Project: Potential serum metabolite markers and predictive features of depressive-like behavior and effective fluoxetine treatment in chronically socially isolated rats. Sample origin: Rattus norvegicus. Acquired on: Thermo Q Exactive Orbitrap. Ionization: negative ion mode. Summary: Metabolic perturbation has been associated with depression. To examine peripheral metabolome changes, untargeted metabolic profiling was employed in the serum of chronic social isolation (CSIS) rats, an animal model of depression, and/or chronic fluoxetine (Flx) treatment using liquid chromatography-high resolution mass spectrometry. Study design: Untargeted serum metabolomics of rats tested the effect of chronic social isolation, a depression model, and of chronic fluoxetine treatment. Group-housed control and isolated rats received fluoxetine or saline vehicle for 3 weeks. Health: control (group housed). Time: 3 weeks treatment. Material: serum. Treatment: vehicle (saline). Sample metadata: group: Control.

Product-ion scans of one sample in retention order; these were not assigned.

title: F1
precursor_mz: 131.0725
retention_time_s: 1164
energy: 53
moz: [131.0732,85.0666,57.4422,97.2084,51.1626,84.4347,67.6452,55.2994]
I: [100,88,53,49,46,45,44,41]

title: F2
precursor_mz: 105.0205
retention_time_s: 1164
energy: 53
moz: [59.5034,55.3490]
I: [100,93]

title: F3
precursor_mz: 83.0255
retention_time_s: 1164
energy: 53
moz: [83.0256,74.0761,61.6469,69.5023]
I: [100,29,25,23]

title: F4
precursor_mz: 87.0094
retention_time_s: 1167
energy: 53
moz: [87.0095,63.1886,67.4392,53.4762]
I: [100,21,21,20]

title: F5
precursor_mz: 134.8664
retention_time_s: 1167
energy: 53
moz: [134.8666,53.3679,81.1857,50.6209,76.8111,103.9390,56.7712]
I: [100,6,6,6,6,5,5]

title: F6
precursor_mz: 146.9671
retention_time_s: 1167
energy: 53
moz: [61.9882,87.9258,102.9499,89.0250,103.1425]
I: [100,10,7,7,5]

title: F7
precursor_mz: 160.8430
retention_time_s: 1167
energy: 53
moz: [160.8435,73.0298,65.0495,66.9291,56.0779]
I: [100,35,15,14,13]

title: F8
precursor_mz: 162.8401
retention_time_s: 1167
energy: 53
moz: [162.8408,82.9211,116.2410,125.5713]
I: [100,21,19,19]

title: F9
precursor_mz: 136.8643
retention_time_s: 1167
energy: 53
moz: [93.0357,136.8641,120.2420,51.6660,121.2884,86.1309,123.5308]
I: [100,89,23,22,21,21,20]

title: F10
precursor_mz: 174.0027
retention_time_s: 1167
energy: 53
moz: [61.9883,149.4332,69.4979,57.5346,58.1525,58.2503,51.8608,61.5903]
I: [100,4,4,4,4,4,3,3]

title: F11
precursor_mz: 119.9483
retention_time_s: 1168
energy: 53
moz: [61.9882,103.0114,70.1028,65.8826]
I: [100,12,11,10]

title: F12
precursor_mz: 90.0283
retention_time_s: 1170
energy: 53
moz: [90.0283,73.9088,85.9016,67.0849,86.0730,69.9742,72.0502,73.9653,63.9893,76.0196,65.9641,55.0009,62.9261,54.9539]
I: [100,5,5,5,5,5,5,5,4,4,4,4,4,3]

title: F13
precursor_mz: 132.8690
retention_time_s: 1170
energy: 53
moz: [132.8691,101.8187,91.9724,85.4248,50.1292,90.5284,89.1929,61.6717,78.5525,57.4111]
I: [100,6,6,6,5,5,5,5,5,4]

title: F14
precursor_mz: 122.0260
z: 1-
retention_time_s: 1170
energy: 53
moz: [122.0264,94.0307,61.9883,58.9687]
I: [100,95,51,35]

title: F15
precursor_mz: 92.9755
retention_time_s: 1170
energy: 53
moz: [65.0144,72.9060,54.9798]
I: [100,87,78]

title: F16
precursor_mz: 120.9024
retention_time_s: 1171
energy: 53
moz: [108.0229,86.2652,108.6682,105.4014,111.4228]
I: [100,100,93,87,87]

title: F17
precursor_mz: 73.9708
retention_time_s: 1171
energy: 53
moz: [66.6753,73.9706,58.7601]
I: [100,95,94]

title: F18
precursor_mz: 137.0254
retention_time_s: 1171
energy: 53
moz: [93.0356,137.0254,54.0857]
I: [100,34,25]

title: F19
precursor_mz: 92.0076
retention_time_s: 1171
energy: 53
moz: [56.5157,55.5410,58.9558]
I: [100,99,94]

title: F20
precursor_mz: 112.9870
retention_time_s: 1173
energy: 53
moz: [68.9958,112.9869,76.2259,109.4762,97.5964,105.1024]
I: [100,5,3,3,3,2]

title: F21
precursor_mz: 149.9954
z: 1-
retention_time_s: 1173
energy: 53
moz: [149.9957,79.5384,131.7065,55.5718,81.7728,68.5893,77.3817,107.9821,131.7175,108.2689,131.6045,82.1239]
I: [100,68,63,61,61,60,59,59,59,59,58,58]

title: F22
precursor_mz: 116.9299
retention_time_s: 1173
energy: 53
moz: [99.9267,116.9301,73.0297,111.0455]
I: [100,41,27,17]

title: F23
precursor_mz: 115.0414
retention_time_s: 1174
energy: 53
moz: [64.5627,78.2718,70.4064,65.5970,54.9037,74.3528,50.4676]
I: [100,99,98,91,91,90,90]

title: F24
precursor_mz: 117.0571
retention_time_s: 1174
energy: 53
moz: [99.9267,73.0296,67.5951,62.5373,62.5584]
I: [100,52,35,34,30]

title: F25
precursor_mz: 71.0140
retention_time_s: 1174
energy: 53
moz: [71.0140,50.5495]
I: [100,65]

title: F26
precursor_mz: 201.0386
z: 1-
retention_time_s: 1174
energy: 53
moz: [89.0251,124.0584,127.0266,116.9346,91.1010,107.1166,88.9058,66.9498]
I: [100,35,33,32,32,31,30,27]

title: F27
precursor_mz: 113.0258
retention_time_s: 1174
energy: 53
moz: [68.9958,80.0441,53.0245]
I: [100,3,3]

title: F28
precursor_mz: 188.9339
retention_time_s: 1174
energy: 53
moz: [95.7113,51.8736,54.7953,65.6078,59.8095,75.5161,77.5499,79.5376,58.4287]
I: [100,87,86,85,84,82,82,81,81]

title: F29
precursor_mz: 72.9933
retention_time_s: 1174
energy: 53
moz: [60.9196,59.4348]
I: [100,95]

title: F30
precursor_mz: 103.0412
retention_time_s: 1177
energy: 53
moz: [59.0136,73.0295,103.0412,57.0344,87.9259]
I: [100,62,44,39,23]

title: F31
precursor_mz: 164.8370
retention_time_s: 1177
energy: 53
moz: [164.8367,107.9066,148.0795,72.9691,70.0292]
I: [100,86,84,76,65]

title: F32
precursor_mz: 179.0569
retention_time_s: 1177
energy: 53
moz: [77.6068,60.0795,106.9370,67.0631,122.3043,121.6718,84.1322,115.6356,56.6194,59.7134,54.5561]
I: [100,96,95,92,87,84,82,81,81,80,76]

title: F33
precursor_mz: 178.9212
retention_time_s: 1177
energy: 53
moz: [81.0531,164.1544,122.8951]
I: [100,96,94]

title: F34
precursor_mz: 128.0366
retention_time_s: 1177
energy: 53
moz: [128.0365,100.1464,100.7930,86.2562]
I: [100,68,67,62]

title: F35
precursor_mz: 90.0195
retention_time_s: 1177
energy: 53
moz: [79.7917]
I: [100]

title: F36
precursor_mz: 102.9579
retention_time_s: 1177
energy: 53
moz: [59.0137,89.0411,89.9244,88.8837,88.0527]
I: [100,26,24,23,23]

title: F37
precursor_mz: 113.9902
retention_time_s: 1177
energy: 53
moz: [77.4459,67.4094,107.9771,80.6656,74.1537,53.6931]
I: [100,95,93,92,83,81]

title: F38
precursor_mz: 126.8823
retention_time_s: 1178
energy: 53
moz: [82.9463,105.3346,88.7037,60.4863]
I: [100,18,16,13]

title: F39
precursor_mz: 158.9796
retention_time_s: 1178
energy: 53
moz: [102.9899,138.4301,71.3017]
I: [100,75,62]

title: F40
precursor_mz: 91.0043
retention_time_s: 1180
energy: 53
moz: [65.5741,77.7823,74.8600,79.1135]
I: [100,89,88,86]
